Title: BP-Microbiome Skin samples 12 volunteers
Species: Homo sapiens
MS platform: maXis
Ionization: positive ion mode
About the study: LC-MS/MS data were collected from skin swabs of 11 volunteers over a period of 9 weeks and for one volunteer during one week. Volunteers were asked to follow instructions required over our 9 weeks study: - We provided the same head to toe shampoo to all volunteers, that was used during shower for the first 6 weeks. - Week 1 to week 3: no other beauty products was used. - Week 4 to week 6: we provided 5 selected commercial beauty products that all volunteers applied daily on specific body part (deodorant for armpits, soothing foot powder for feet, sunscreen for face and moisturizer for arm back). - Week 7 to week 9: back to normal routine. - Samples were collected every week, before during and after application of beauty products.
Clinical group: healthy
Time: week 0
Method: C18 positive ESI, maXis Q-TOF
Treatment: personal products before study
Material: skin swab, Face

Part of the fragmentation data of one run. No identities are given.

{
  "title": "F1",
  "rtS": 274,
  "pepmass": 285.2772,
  "masses": [119.108,125.096,130.980,181.052,189.018,191.165,225.090,233.227,238.143,239.942,258.799,261.020,267.142,281.069,285.275],
  "heights": [378,520,488,527,346,331,409,457,441,354,354,480,299,157,1000]
}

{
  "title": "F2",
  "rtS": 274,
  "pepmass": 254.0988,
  "masses": [99.990,111.078,118.974,127.038,134.971,151.094,172.093,172.994,194.996,196.099,219.182,237.105,248.002,254.095],
  "heights": [178,135,355,234,285,257,794,318,220,262,280,229,182,1000]
}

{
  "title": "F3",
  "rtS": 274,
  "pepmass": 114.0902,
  "masses": [103.010,114.091],
  "heights": [184,1000]
}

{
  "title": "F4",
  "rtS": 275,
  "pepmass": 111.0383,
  "masses": [82.997,87.004,88.023,97.024,99.013,109.017,109.032,111.038],
  "heights": [768,651,884,802,791,1000,826,988]
}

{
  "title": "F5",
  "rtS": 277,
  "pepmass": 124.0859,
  "masses": [97.007,100.032,124.086],
  "heights": [713,598,1000]
}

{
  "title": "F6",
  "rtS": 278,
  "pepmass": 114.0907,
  "masses": [96.081,114.091],
  "heights": [175,1000]
}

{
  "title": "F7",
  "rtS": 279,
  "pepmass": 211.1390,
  "masses": [97.994,121.945,130.083,149.060,151.977,163.028,175.103,177.052,187.981,193.118,209.031],
  "heights": [700,500,1000,150,480,740,690,390,550,160,450]
}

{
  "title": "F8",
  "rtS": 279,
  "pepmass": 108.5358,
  "masses": [86.005,87.002,88.021,99.011,106.030],
  "heights": [196,1000,241,428,259]
}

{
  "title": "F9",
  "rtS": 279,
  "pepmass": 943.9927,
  "masses": [115.073,140.901,177.105,369.124,413.112,427.108,430.942,441.204,459.009,473.150,503.150,507.118,508.771,521.817,633.335,669.168,672.402,725.180,758.050,770.945,782.619,806.286,816.593,827.994,848.929,888.761,941.521,943.986],
  "heights": [294,218,251,208,208,228,299,208,294,213,261,246,180,190,190,208,194,199,232,204,213,213,232,190,218,218,242,1000]
}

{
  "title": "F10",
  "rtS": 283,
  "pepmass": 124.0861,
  "masses": [114.060,124.088],
  "heights": [512,1000]
}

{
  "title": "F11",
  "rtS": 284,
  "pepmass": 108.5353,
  "masses": [89.506,98.010,98.266,98.511,101.355,104.259],
  "heights": [160,192,53,1000,57,117]
}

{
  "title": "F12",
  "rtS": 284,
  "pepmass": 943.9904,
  "masses": [86.094,240.242,241.234,272.028,280.893,286.289,307.278,365.274,365.319,366.287,378.235,395.727,399.254,435.186,446.237,523.357,556.300,566.379,573.131,704.398,723.526,794.380,819.003,844.272,857.930,936.501,941.472,943.978],
  "heights": [324,341,272,266,283,266,335,1000,283,786,353,260,306,254,266,318,277,341,272,254,422,330,254,266,277,428,306,491]
}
